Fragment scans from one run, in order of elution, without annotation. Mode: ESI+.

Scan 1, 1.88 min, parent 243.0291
m/z	intensité
84.000	255
84.035	38
86.052	999
98.017	25
98.047	49
101.018	25
129.006	170
169.057	29
197.041	772
198.044	104
215.041	38
225.026	455
226.032	81
243.027	95

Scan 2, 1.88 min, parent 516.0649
m/z	intensité
86.051	598
118.029	109
129.041	76
143.055	37
169.058	55
171.036	227
175.030	167
197.043	90
244.023	236
288.068	999
289.070	116
329.042	189
330.043	39
345.029	96

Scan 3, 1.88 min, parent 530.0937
m/z	intensité
86.052	817
102.005	44
118.030	89
129.042	88
143.054	71
171.036	230
175.029	179
183.032	69
201.036	106
229.018	51
244.023	42
288.068	999
289.071	133
429.051	87

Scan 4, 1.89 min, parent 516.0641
m/z	intensité
86.051	464
118.030	62
129.042	52
169.058	33
171.036	234
175.029	139
197.041	51
244.023	293
245.026	26
288.068	999
289.070	190
329.041	201
330.042	38
345.030	67

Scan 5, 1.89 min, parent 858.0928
m/z	intensité
86.052	104
171.036	50
175.028	64
184.973	67
187.025	999
188.027	87
267.976	125
285.977	88
288.068	232
367.005	74
385.007	293
386.011	73
571.029	310
572.032	78

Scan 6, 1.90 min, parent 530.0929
m/z	intensité
84.001	52
86.051	639
118.028	60
129.042	130
171.036	162
175.029	133
183.032	60
201.034	148
229.020	75
288.068	999
289.071	157
312.024	49
429.045	77
526.989	54

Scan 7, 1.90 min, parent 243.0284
m/z	intensité
84.001	264
86.052	999
124.069	45
129.003	286
129.990	70
147.046	54
196.003	45
197.003	52
197.041	996
198.041	112
215.046	74
216.042	46
225.024	638
236.008	47

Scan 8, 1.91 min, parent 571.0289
m/z	intensité
86.051	269
120.019	64
171.037	64
175.030	107
184.972	207
187.024	999
188.027	65
213.030	164
267.976	222
285.981	138
288.068	625
339.019	59
367.003	311
385.007	149

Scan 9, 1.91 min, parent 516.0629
m/z	intensité
86.052	677
118.030	69
132.004	80
147.008	61
169.057	132
171.035	286
175.030	191
197.043	96
244.022	607
245.040	81
288.068	999
289.072	206
329.042	378
345.032	175

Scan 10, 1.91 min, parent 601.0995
m/z	intensité
86.051	397
87.054	36
118.030	79
129.043	49
143.052	20
157.026	21
171.036	181
175.028	158
260.086	21
288.067	999
289.069	125

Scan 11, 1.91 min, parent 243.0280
m/z	intensité
84.001	277
86.051	999
120.023	40
129.008	110
129.988	115
132.038	63
154.001	54
197.039	819
198.049	67
214.071	52
215.053	48
224.933	41
225.024	372
243.029	67

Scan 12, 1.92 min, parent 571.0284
m/z	intensité
86.052	256
116.013	76
171.036	104
175.029	81
184.973	174
187.024	999
188.026	83
213.030	215
267.976	243
285.980	189
288.067	740
367.001	261
385.007	185
428.027	72

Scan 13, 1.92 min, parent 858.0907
m/z	intensité
86.051	77
171.035	65
175.028	67
184.973	74
187.024	999
188.026	77
239.993	49
267.977	142
285.980	85
288.066	176
367.003	66
385.006	217
571.029	334
572.031	85

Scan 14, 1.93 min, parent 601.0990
m/z	intensité
86.051	397
116.013	23
118.030	38
129.042	37
143.053	25
171.036	142
175.029	106
288.067	999
289.069	118

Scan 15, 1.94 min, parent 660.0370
m/z	intensité
86.051	144
132.998	148
171.035	86
243.986	130
244.022	116
257.996	82
278.004	113
288.069	199
305.985	148
390.978	139
419.020	86
513.049	102
657.049	160
660.039	999

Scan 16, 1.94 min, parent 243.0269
m/z	intensité
84.000	309
86.052	934
113.018	54
120.028	46
129.990	45
140.998	44
152.035	46
197.041	999
198.042	146
225.023	754
226.023	83
227.020	52
228.975	44
243.028	103

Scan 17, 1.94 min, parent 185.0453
m/z	intensité
79.012	26
82.023	26
86.051	360
87.053	41
112.057	95
114.036	82
140.042	94
142.020	24
157.062	227
157.085	22
158.178	23
160.920	30
181.946	28
185.044	999

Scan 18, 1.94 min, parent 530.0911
m/z	intensité
86.051	550
87.054	30
118.028	54
129.042	69
143.050	35
171.036	206
175.029	152
201.034	103
229.014	39
288.067	999
289.069	111
298.971	36
429.051	52
526.987	42

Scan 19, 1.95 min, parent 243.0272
m/z	intensité
84.000	385
85.003	57
86.052	868
87.052	51
113.051	48
152.034	45
177.034	34
179.039	43
197.040	999
198.041	117
217.036	34
225.023	647
226.023	114
243.026	73

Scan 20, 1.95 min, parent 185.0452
m/z	intensité
84.037	17
86.051	351
87.055	22
112.058	33
113.062	15
114.037	63
119.887	15
122.038	19
140.042	152
141.042	13
157.061	123
158.068	27
178.177	21
185.045	999

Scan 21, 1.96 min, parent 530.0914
m/z	intensité
86.051	511
118.028	47
129.040	33
171.035	210
175.028	190
183.029	40
201.035	80
229.018	30
244.022	24
260.082	23
288.066	999
289.069	156
312.022	39
429.054	38

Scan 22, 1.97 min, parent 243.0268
m/z	intensité
83.999	399
86.051	903
87.053	35
129.005	60
129.988	50
141.000	68
142.005	32
163.025	25
197.040	999
198.043	94
225.023	825
226.023	62
228.077	26
243.029	221

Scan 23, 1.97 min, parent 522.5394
m/z	intensité
84.036	230
86.051	999
129.040	260
131.056	106
147.992	224
171.034	162
175.027	148
234.990	137
242.042	142
288.066	665
289.069	131
332.001	688
333.002	136
472.037	184

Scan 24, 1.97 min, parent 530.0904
m/z	intensité
86.051	516
87.053	43
118.029	78
129.041	57
171.035	218
175.028	142
201.034	87
244.021	39
288.066	999
289.067	132
298.969	37
312.018	41
429.045	63
526.989	39

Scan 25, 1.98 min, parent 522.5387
m/z	intensité
84.036	106
86.051	980
129.040	158
147.991	220
171.036	174
185.009	132
234.988	224
242.044	178
288.065	739
332.001	999
333.003	157
356.032	140
472.037	140
522.541	272

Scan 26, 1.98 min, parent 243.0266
m/z	intensité
83.999	301
86.052	528
87.053	29
129.004	47
140.996	72
157.036	25
169.056	28
197.040	999
198.043	114
211.061	25
215.041	21
225.023	613
226.029	110
243.026	93

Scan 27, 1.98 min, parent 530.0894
m/z	intensité
86.051	414
87.053	28
118.030	44
129.040	54
171.035	208
175.027	160
176.029	27
201.033	81
288.066	999
289.068	123
298.970	29
312.020	26
429.047	47
526.983	36

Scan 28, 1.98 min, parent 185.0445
m/z	intensité
86.050	592
87.053	65
112.057	114
114.019	33
122.037	29
140.040	82
140.986	30
145.994	40
156.010	45
157.057	145
166.991	40
185.045	999

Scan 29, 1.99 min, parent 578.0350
m/z	intensité
86.051	469
119.990	383
120.023	270
147.972	220
175.029	221
229.053	643
245.020	210
288.066	999
349.986	522
376.027	375
428.030	222
575.034	502
576.037	247
578.038	319

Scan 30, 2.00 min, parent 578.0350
m/z	intensité
86.050	450
119.990	593
120.022	363
147.974	529
175.028	334
229.053	999
288.063	989
331.982	336
349.985	884
376.029	641
428.029	376
575.035	755
576.035	336
578.035	681

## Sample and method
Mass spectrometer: maXis
Run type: blank
Method: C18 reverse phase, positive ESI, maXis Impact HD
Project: HMP cultures full set
Repository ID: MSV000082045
